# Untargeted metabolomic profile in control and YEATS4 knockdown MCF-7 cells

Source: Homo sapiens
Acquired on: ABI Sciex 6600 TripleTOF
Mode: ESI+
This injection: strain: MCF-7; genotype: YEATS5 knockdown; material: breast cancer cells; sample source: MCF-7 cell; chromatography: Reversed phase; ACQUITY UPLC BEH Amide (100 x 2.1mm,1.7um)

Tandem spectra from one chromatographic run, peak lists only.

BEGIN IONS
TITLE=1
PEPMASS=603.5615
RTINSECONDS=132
52.038 8
69.072 8
83.091 8
89.066 8
131.095 4
134.161 4
135.123 4
137.132 8
139.027 4
146.103 4
163.162 4
175.953 4
178.800 4
179.146 4
182.035 4
184.051 4
190.030 4
195.116 4
198.052 4
200.851 4
201.140 4
218.133 4
253.990 4
265.261 12
332.658 4
339.348 8
341.080 4
341.293 4
350.387 4
365.398 4
367.364 4
368.043 4
369.290 4
421.413 8
530.448 8
603.560 100
END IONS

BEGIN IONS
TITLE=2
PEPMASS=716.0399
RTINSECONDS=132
184.080 17
575.530 100
END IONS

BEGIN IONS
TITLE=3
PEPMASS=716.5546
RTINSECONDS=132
184.080 13
575.530 100
716.552 10
END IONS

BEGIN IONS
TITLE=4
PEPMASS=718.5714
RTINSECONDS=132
184.080 100
577.541 4
718.573 75
END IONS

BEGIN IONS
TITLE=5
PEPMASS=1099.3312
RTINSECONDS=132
184.078 53
577.534 9
718.573 100
END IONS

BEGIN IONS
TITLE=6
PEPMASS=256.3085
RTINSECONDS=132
45.034 8
57.076 10
60.083 29
69.062 10
89.062 10
96.081 10
126.896 10
133.105 10
139.003 10
165.068 8
165.920 8
170.200 8
171.064 8
172.970 8
174.062 8
174.966 8
176.870 8
179.986 8
182.007 8
182.193 8
183.095 8
184.931 8
185.961 8
199.199 8
205.118 8
207.261 8
214.045 8
215.848 8
216.091 8
217.928 8
219.986 8
220.748 8
221.061 10
228.975 10
242.881 10
256.306 100
END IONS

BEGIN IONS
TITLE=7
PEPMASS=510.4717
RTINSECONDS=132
60.083 10
85.030 24
89.063 5
114.044 5
144.102 10
157.056 5
193.942 5
234.903 5
252.259 5
256.320 10
300.253 4
300.891 4
307.914 4
312.264 5
325.251 5
330.736 4
334.984 4
335.653 4
339.304 5
341.316 10
350.661 5
353.279 5
363.003 5
363.410 4
364.415 4
365.274 4
367.068 4
367.272 5
368.156 4
368.896 4
369.944 4
431.203 5
451.389 5
459.210 5
474.339 5
510.477 100
END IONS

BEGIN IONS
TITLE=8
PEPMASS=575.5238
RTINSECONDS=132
67.058 2
69.073 4
71.087 4
81.071 6
83.086 4
85.032 2
95.088 4
97.103 4
107.089 2
109.105 2
111.118 4
113.094 2
121.105 4
123.111 2
135.120 6
137.132 2
139.082 2
149.141 4
151.154 2
153.137 6
163.144 2
184.074 2
185.076 2
205.170 2
219.222 4
237.238 6
239.242 4
247.244 4
263.244 2
265.268 4
343.024 2
372.842 2
385.280 2
386.293 8
510.484 11
575.526 100
END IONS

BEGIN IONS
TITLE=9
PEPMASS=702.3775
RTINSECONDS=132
184.080 100
END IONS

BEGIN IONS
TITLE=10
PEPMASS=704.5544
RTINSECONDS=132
184.080 100
704.553 55
END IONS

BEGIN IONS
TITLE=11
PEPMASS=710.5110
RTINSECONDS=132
184.080 64
704.549 100
END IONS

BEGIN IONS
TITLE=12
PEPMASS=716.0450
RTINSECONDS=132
184.080 7
575.526 100
END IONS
